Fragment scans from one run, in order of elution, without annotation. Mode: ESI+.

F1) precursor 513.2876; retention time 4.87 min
TALL (30-100%): [245.1122]
MEDIUM (10-30%): [342.1812 455.2633 171.1477 217.1321 246.1175 199.1436 427.2675 472.2887 120.0786]

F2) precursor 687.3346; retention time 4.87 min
TALL (30-100%): [229.1529]
MEDIUM (10-30%): [230.1574 212.1020 440.2522 217.0821]
SHORT (0-10%): [534.2208 288.1225 183.1501 309.1332 441.2578]

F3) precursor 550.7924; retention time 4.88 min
TALL (30-100%): [230.1132]
MEDIUM (10-30%): [217.1337 337.2214 136.0730 235.1424 365.2138 252.1270 263.1286 183.1469 211.1448]

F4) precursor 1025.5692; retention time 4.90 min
TALL (30-100%): [827.4295 583.3230 828.4280 1025.5746 782.4658 781.4545]
MEDIUM (10-30%): [342.1697 584.3214 230.1118 274.0894]

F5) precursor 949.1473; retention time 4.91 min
TALL (30-100%): [213.1213 274.0913]
MEDIUM (10-30%): [204.0880 292.1016 230.1141 214.1226 495.1865 366.1340 653.3597 314.1736]

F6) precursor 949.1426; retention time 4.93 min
TALL (30-100%): [213.1223 274.0912]
MEDIUM (10-30%): [292.1011 214.1217 126.0541 230.1101 186.0760 204.0818]
SHORT (0-10%): [232.0757 215.0507]

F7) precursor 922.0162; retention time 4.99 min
TALL (30-100%): [922.0132]
MEDIUM (10-30%): [274.0909 244.1274 292.1047 204.0837 229.1515 230.1127 428.2098 233.1229 235.1353]

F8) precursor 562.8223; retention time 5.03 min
TALL (30-100%): [227.1001 344.1798 171.1461 455.2629 199.1072 342.1801 229.1170]
MEDIUM (10-30%): [245.1272 199.1409 427.2702]

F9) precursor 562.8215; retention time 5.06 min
TALL (30-100%): [344.1823 171.1474 455.2648 227.1017 342.1794 199.1061 472.2924 199.1411]
MEDIUM (10-30%): [217.1315 229.1197]

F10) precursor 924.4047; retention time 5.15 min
TALL (30-100%): [301.0718]
MEDIUM (10-30%): [302.0753 274.0923 204.0857 292.1009 922.0146]
SHORT (0-10%): [229.1561 230.1106 303.0698 231.1090]

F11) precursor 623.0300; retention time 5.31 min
TALL (30-100%): [623.0330 540.0052 477.9906 558.0162]
MEDIUM (10-30%): [475.9941 455.9877 393.9704 541.0099 413.9743 331.9543]

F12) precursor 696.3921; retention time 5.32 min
TALL (30-100%): [245.1116 200.1387]
MEDIUM (10-30%): [583.3194 246.1173 228.1341 622.0341 186.1244 455.2655 584.3152 229.1499]

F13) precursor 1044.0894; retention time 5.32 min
TALL (30-100%): [245.1130]
MEDIUM (10-30%): [827.4356 583.3289 344.1802 274.0915 828.4172 246.1165]
SHORT (0-10%): [292.1039 373.1763 404.1355]

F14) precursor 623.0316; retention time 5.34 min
TALL (30-100%): [623.0320 540.0062 477.9893]
MEDIUM (10-30%): [558.0164 475.9938 393.9703 455.9884 413.9759 331.9518 415.9704]

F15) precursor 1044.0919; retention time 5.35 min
TALL (30-100%): [245.1129 274.0908 204.0842]
MEDIUM (10-30%): [827.4366 344.1768 230.1127 583.3180 373.1675 345.1863 246.1189]

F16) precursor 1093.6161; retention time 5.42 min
TALL (30-100%): [344.1779 926.4884]
MEDIUM (10-30%): [345.1828 927.5081 583.3316 274.0907 204.0854 404.1364]
SHORT (0-10%): [229.1526 230.1128]

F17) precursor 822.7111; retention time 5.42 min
TALL (30-100%): [274.0928]
MEDIUM (10-30%): [204.0882 186.0751 244.1275 229.1536 230.1142 215.0522 627.3517 187.1060 384.2327]

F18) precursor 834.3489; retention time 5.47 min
TALL (30-100%): [229.0965 584.2018]
MEDIUM (10-30%): [184.0748 229.1594 244.1266 515.1782 274.0924 602.2044 230.1095 173.1267]

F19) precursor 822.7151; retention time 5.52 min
TALL (30-100%): [274.0922 292.1003]
MEDIUM (10-30%): [383.2327 204.0846 229.1523 275.0914 790.4083 627.3472 186.0753 167.0368]

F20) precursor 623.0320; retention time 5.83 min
TALL (30-100%): [540.0052 623.0306 477.9887 558.0168]
MEDIUM (10-30%): [393.9676 413.9763 455.9871 475.9947 331.9546 541.0111]

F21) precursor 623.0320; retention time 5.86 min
TALL (30-100%): [623.0314 540.0057 477.9890 558.0184]
MEDIUM (10-30%): [475.9926 393.9695 455.9865 415.9706 541.0092 413.9762]

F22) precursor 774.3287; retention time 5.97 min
TALL (30-100%): [320.1586]
MEDIUM (10-30%): [274.0937 321.1682 169.1337 229.1582 231.1120 230.1098 120.0792 244.1314 190.0811]

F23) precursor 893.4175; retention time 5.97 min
TALL (30-100%): [274.0935 292.1040 230.1162]
MEDIUM (10-30%): [204.0818 245.1126 344.1777 337.2291 275.0925 229.1490 440.2416]

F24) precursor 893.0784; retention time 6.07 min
TALL (30-100%): [274.0919 230.1122 292.1039 204.0859]
MEDIUM (10-30%): [344.1788 186.0755 594.3234 229.1563]
SHORT (0-10%): [365.2216 890.2726]

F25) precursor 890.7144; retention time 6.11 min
TALL (30-100%): [274.0913 230.1128 292.1018]
MEDIUM (10-30%): [204.0852 344.1751 186.0741 495.1845]
SHORT (0-10%): [231.1152 244.1287 365.2183]

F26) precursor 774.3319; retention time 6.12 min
TALL (30-100%): [320.1589]
MEDIUM (10-30%): [155.0805 321.1656]
SHORT (0-10%): [427.1844 245.1097 120.0812 244.1272 230.1091 274.0852 223.1076]

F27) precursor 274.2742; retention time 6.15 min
TALL (30-100%): [274.2725]
MEDIUM (10-30%): [256.2612 184.0718]
SHORT (0-10%): [230.2494 156.0824 257.2689 202.0833 102.0982 157.0838 154.0201]

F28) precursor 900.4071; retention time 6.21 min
TALL (30-100%): [274.0912 230.1116 292.1002]
MEDIUM (10-30%): [275.0948 186.0747 204.0842 440.2478 215.0546 244.1272]
SHORT (0-10%): [167.0302]

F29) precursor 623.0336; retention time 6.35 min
TALL (30-100%): [540.0054 623.0314 477.9901]
MEDIUM (10-30%): [558.0129 475.9913 393.9710 455.9859 415.9695 331.9522 413.9770]

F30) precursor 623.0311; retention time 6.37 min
TALL (30-100%): [623.0328 540.0061 477.9901 558.0143]
MEDIUM (10-30%): [455.9874 393.9711 475.9962 413.9778 541.0096 415.9729]

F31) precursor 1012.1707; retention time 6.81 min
TALL (30-100%): [245.1130 274.0925 292.0988 204.0855 583.3252]
MEDIUM (10-30%): [229.1550 246.1173 827.4309 244.1293]
SHORT (0-10%): [186.0726]

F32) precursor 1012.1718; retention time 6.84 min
TALL (30-100%): [274.0925 245.1126 292.1016]
MEDIUM (10-30%): [204.0893 583.3224 186.0786 827.4206 246.1146 230.1164 495.1791]

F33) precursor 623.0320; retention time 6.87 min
TALL (30-100%): [623.0302 540.0053 477.9883]
MEDIUM (10-30%): [558.0159 475.9923 393.9688 455.9878 541.0048 413.9754 415.9730]

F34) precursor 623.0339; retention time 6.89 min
TALL (30-100%): [623.0319 540.0052 477.9886]
MEDIUM (10-30%): [558.0164 475.9923 393.9707 413.9749 415.9728 455.9872 541.0082]

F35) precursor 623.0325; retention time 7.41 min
TALL (30-100%): [623.0298 540.0057 477.9873 558.0159]
MEDIUM (10-30%): [393.9678 455.9889 413.9760 475.9888 331.9537 415.9714]

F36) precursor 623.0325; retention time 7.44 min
TALL (30-100%): [540.0058 623.0310]
MEDIUM (10-30%): [558.0139 477.9890 393.9679 475.9960 413.9764 455.9871 351.9580 415.9734]

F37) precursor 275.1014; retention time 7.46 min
TALL (30-100%): [202.0852 184.0736 156.0789]
MEDIUM (10-30%): [185.0779 159.0890 168.0836]
SHORT (0-10%): [198.0495 157.0838 166.0646 185.1026]

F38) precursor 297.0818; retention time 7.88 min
TALL (30-100%): [283.0320 284.0317 225.0431 281.0558]
MEDIUM (10-30%): [266.9964 285.0271 248.9847 267.9952 265.0204]
SHORT (0-10%): [226.0397]

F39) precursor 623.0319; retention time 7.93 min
TALL (30-100%): [623.0295 540.0056 477.9893]
MEDIUM (10-30%): [558.0154 475.9945 393.9716 331.9512 415.9727 455.9879 541.0068]

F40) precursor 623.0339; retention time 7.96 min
TALL (30-100%): [540.0062 623.0319 477.9897]
MEDIUM (10-30%): [558.0141 393.9685 475.9900 455.9862 415.9702 541.0112 413.9741]

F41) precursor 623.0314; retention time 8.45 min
TALL (30-100%): [540.0081 623.0317 477.9872 558.0139]
MEDIUM (10-30%): [475.9936 393.9713 415.9738 455.9866 413.9764 331.9501]

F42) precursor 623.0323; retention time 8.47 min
TALL (30-100%): [540.0060 623.0317 477.9909 558.0171]
MEDIUM (10-30%): [393.9718 455.9868 475.9891 351.9597 413.9763 541.0128]

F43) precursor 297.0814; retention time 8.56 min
TALL (30-100%): [283.0296 266.9985 225.0428 285.0255 281.0492]
MEDIUM (10-30%): [284.0296 267.9988 265.0189 95.0652 166.1224]

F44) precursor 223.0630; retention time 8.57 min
TALL (30-100%): [207.0295 209.0136 190.9950 132.9592 169.0331 196.9754]
MEDIUM (10-30%): [176.1079 165.0216 165.0646 221.0357]

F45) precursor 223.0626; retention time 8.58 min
TALL (30-100%): [132.9576 207.0327 150.0364 177.9526 190.9929 208.0309 134.0604]
MEDIUM (10-30%): [155.9763 156.9887 179.0995]

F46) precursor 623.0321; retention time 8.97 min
TALL (30-100%): [540.0064 623.0322 558.0175]
MEDIUM (10-30%): [477.9901 455.9873 393.9678 475.9965 415.9702 413.9767 331.9488]

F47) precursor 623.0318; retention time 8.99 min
TALL (30-100%): [540.0068 623.0324 477.9884]
MEDIUM (10-30%): [558.0159 413.9755 393.9690 475.9915 541.0098 455.9866 415.9728]

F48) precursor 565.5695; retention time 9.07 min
TALL (30-100%): [282.2790 310.3115]
MEDIUM (10-30%): [281.2922 309.3259 283.2838 327.3365 311.3097 299.3046]
SHORT (0-10%): [300.3091 284.2840]

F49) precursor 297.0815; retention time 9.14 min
TALL (30-100%): [283.0317 266.9983 281.0512]
MEDIUM (10-30%): [284.0301 267.9959 225.0457 265.0223 285.0173 226.0436 248.9791]

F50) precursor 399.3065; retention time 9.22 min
TALL (30-100%): [399.3069]
MEDIUM (10-30%): [336.2294]
SHORT (0-10%): [135.1163 196.1214 383.2817 250.1785 195.0694 135.0028]

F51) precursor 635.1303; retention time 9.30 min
TALL (30-100%): [635.1289]
SHORT (0-10%): [240.0440 233.9942 590.3065 301.1764 135.1184 356.0680 220.1487 240.0878 187.0320]

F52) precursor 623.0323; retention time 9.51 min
TALL (30-100%): [540.0061 623.0309 477.9887 558.0164]
MEDIUM (10-30%): [393.9699 455.9904 475.9943 413.9765 415.9739 331.9536]

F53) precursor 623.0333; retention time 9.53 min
TALL (30-100%): [540.0061 623.0325 477.9882]
MEDIUM (10-30%): [558.0150 393.9711 455.9857 475.9933 415.9757 413.9753 351.9581]

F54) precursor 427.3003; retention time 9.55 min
TALL (30-100%): [427.3020 425.2871]
MEDIUM (10-30%): [171.0143]
SHORT (0-10%): [385.1773 155.0197 301.1344 381.2779 382.2236 366.2010 226.1479]

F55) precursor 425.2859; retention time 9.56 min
TALL (30-100%): [425.2863]
SHORT (0-10%): [275.1190 301.1382 193.0804 195.1096 142.0639 96.9212 363.1391 423.2183 382.2388]

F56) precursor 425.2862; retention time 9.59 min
TALL (30-100%): [425.2896]
MEDIUM (10-30%): [223.1057]
SHORT (0-10%): [241.1235 315.1211 167.0671 423.1791 197.0679 195.1213 175.0296 211.1035]

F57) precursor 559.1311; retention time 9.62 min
TALL (30-100%): [559.1312]
SHORT (0-10%): [357.0649 225.0598 223.0632 301.0596 225.0406 300.0548 287.0044 224.0651 299.0557]

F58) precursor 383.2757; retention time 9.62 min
TALL (30-100%): [383.2734 381.2830 336.2253 291.1675]
MEDIUM (10-30%): [234.1186 180.1010 126.0858 225.1559 337.2318]
SHORT (0-10%): [112.0724]

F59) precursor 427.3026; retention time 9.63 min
TALL (30-100%): [427.3014]
MEDIUM (10-30%): [425.2793 171.0130 425.3050]
SHORT (0-10%): [368.2508 425.2180 279.1274 132.0984 224.1297 212.1315]

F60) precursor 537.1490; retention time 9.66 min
TALL (30-100%): [299.0609 355.0696 285.0077 225.0427 223.0630 356.0691]
MEDIUM (10-30%): [303.0195 286.0109 300.0600 282.2771]

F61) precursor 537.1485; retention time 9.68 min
TALL (30-100%): [285.0098 355.0702 225.0404 299.0608 223.0630 282.2773]
MEDIUM (10-30%): [303.0185 286.0119 356.0692 300.0672]

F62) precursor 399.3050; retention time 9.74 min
TALL (30-100%): [399.3085]
MEDIUM (10-30%): [336.2320 397.2924]
SHORT (0-10%): [291.1696 353.3162 209.0772 178.0963 234.1109 123.0790 292.1689]

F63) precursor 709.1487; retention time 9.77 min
TALL (30-100%): [709.1484]
MEDIUM (10-30%): [301.0558]
SHORT (0-10%): [300.0673 357.0668 431.0899 356.0650 341.0100 376.0776 249.1446 663.3302]

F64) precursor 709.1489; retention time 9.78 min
TALL (30-100%): [709.1480]
SHORT (0-10%): [358.0645 357.0699 355.0651 224.0582 431.0818 305.0200 301.0684 226.0413 435.0902]

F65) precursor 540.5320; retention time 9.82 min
TALL (30-100%): [256.2637 540.5273 284.2953 311.2911 283.2596 282.2787]
MEDIUM (10-30%): [285.3022 257.2607 274.2729 312.2986]

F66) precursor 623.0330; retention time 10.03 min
TALL (30-100%): [540.0057 623.0331 477.9886 558.0143]
MEDIUM (10-30%): [475.9915 455.9872 393.9702 415.9697 413.9742 541.0042]

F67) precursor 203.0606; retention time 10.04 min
TALL (30-100%): [203.0622]
MEDIUM (10-30%): [188.0428 130.0632]
SHORT (0-10%): [145.0867 96.0270 146.0755 123.0825 187.0994 133.0649 156.9723]

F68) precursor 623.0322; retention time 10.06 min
TALL (30-100%): [623.0309 540.0069 477.9884]
MEDIUM (10-30%): [558.0150 393.9698 455.9855 475.9931 413.9757 415.9733 541.0058]

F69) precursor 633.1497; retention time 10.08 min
TALL (30-100%): [633.1502]
MEDIUM (10-30%): [357.0657]
SHORT (0-10%): [299.0624 225.0483 287.0088 356.0697 223.0632 355.0705 285.0077 301.0567]

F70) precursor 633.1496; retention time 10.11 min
TALL (30-100%): [633.1503]
MEDIUM (10-30%): [357.0663 301.0581]
SHORT (0-10%): [299.0612 356.0692 223.0619 355.0702 225.0461 287.0069 358.0684]

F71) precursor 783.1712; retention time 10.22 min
TALL (30-100%): [783.1692]
MEDIUM (10-30%): [299.0606 124.0855 495.2629 223.0622]
SHORT (0-10%): [355.0716 357.0724 496.2708 552.3323 358.0749]

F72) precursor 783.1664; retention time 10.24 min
TALL (30-100%): [783.1639]
MEDIUM (10-30%): [357.0766 495.2667 356.0666 663.4531 607.3883 355.0688 551.3259]
SHORT (0-10%): [225.0407 299.0569]

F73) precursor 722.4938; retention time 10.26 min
TALL (30-100%): [685.4321 495.2664 551.3271]
MEDIUM (10-30%): [607.3937 663.4492 552.3293 496.2712 608.3926]
SHORT (0-10%): [686.4401 439.2001]

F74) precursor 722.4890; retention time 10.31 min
TALL (30-100%): [685.4327 551.3251 495.2645]
MEDIUM (10-30%): [607.3907 552.3260 663.4563 608.3969]
SHORT (0-10%): [496.2620 449.2566 664.4584]

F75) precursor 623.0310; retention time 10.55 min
TALL (30-100%): [540.0052 623.0322 477.9896 558.0126]
MEDIUM (10-30%): [475.9935 393.9694 455.9892 331.9530 415.9764 351.9573]

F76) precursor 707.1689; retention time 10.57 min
TALL (30-100%): [707.1689]
MEDIUM (10-30%): [357.0671]
SHORT (0-10%): [355.0681 356.0701 361.0270 299.0618 301.0599 223.0627 360.0278 300.0623]

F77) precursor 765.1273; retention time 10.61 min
TALL (30-100%): [707.1693 708.1682 709.1665]
MEDIUM (10-30%): [710.1686]
SHORT (0-10%): [711.1653]

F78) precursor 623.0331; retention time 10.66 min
TALL (30-100%): [623.0329 540.0082 477.9884]
MEDIUM (10-30%): [455.9830 475.9916 558.0115 393.9734 415.9720 413.9749 351.9592]

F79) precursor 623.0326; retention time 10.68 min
TALL (30-100%): [540.0040 623.0345 477.9875 393.9721 455.9860 558.0179]
MEDIUM (10-30%): [413.9754 475.9915 331.9508 541.0017]

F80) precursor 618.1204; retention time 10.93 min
TALL (30-100%): [618.1202 540.0069 615.5815 559.5164]
MEDIUM (10-30%): [477.9908 616.5797 558.0076 560.5241 224.0653 299.0649]

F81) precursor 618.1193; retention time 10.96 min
TALL (30-100%): [618.1152 540.0043 615.5800 559.5189 616.5867]
MEDIUM (10-30%): [560.5198 558.0146 415.9710 455.9881 331.9600]

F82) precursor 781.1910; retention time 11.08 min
TALL (30-100%): [781.1870]
SHORT (0-10%): [299.0615 356.0706 355.0704 357.0671 300.0595 359.0315 223.0614 361.0263 225.0405]

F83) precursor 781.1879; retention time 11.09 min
TALL (30-100%): [781.1874]
MEDIUM (10-30%): [357.0664 355.0694 299.0613 356.0703]
SHORT (0-10%): [223.0630 301.0593 359.0277 360.0287 300.0596]

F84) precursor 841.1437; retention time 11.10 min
TALL (30-100%): [781.1874 782.1866 783.1862 784.1932]
SHORT (0-10%): [785.1920 786.1874 541.1149]

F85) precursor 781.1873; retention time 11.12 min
TALL (30-100%): [781.1867]
MEDIUM (10-30%): [355.0681 356.0687 357.0651]
SHORT (0-10%): [299.0605 223.0621 359.0267 300.0601 301.0585 360.0278]

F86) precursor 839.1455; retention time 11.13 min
TALL (30-100%): [781.1862 782.1873 783.1865]
MEDIUM (10-30%): [784.1856]
SHORT (0-10%): [785.1877 781.1029]

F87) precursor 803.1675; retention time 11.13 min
TALL (30-100%): [541.1217 467.1012 359.0554 542.1201 468.1017]
MEDIUM (10-30%): [285.0365 543.1199 469.0966 360.0547 544.1224]

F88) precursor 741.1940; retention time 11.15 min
TALL (30-100%): [299.0608 167.0538 359.0269 225.0424 300.0603 239.0937]
MEDIUM (10-30%): [415.0400 285.0102 344.9749 360.0324]

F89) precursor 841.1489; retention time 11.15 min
TALL (30-100%): [781.1898 782.1916 783.1875 784.1835]
MEDIUM (10-30%): [785.1932 841.1461]
SHORT (0-10%): [786.1660]

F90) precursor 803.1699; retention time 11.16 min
TALL (30-100%): [541.1210 467.0998 359.0556 542.1209 543.1143]
MEDIUM (10-30%): [469.1024 468.1017 285.0350 360.0596 544.1116]

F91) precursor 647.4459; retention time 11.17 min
TALL (30-100%): [647.4448]
MEDIUM (10-30%): [391.2132 606.3032 475.3391 155.1118]
SHORT (0-10%): [467.3664 489.3573 159.0986 181.0812 392.2204]

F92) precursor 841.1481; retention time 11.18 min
TALL (30-100%): [781.1861 782.1881 783.1846]
MEDIUM (10-30%): [784.1915]
SHORT (0-10%): [785.2032 142.1009 377.1429 171.0771 225.0354 786.1935]

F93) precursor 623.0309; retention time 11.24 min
TALL (30-100%): [540.0076 623.0295 393.9685 477.9920 558.0113]
MEDIUM (10-30%): [289.9387 455.9832 413.9723 476.0070 415.9658]

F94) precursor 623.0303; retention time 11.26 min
TALL (30-100%): [623.0280 540.0029 477.9890 475.9884 558.0134 393.9658]
MEDIUM (10-30%): [125.9902 455.9804 331.9561 542.0195]

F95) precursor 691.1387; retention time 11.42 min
TALL (30-100%): [691.1384]
MEDIUM (10-30%): [301.0570 225.0409]
SHORT (0-10%): [300.0603 357.0684 299.0603 355.0716 223.0637 224.0670 226.0445]

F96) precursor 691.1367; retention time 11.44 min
TALL (30-100%): [691.1360]
MEDIUM (10-30%): [223.0618 301.0594 357.0657]
SHORT (0-10%): [299.0613 225.0426 356.0674 300.0571 227.0397 355.0658]

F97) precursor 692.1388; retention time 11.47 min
TALL (30-100%): [692.1392]
MEDIUM (10-30%): [224.0594 356.0627 225.0408 301.0559 361.0238]
SHORT (0-10%): [357.0632 357.0903 223.0628 355.0739]

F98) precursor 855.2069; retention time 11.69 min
TALL (30-100%): [855.2068]
MEDIUM (10-30%): [355.0687 356.0691 357.0674 299.0611 359.0239]
SHORT (0-10%): [223.0622 361.0280 300.0632 360.0280]

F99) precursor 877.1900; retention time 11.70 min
TALL (30-100%): [541.1189 542.1238 467.0994 433.0741]
MEDIUM (10-30%): [543.1234 359.0586 469.0971]
SHORT (0-10%): [615.1330 434.0788 468.0962]

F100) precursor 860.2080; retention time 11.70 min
TALL (30-100%): [857.2064 858.2055 856.2057]
MEDIUM (10-30%): [860.2029]
SHORT (0-10%): [856.1311 357.0640]

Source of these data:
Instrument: maXis
Method: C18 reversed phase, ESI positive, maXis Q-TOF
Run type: blank
Title: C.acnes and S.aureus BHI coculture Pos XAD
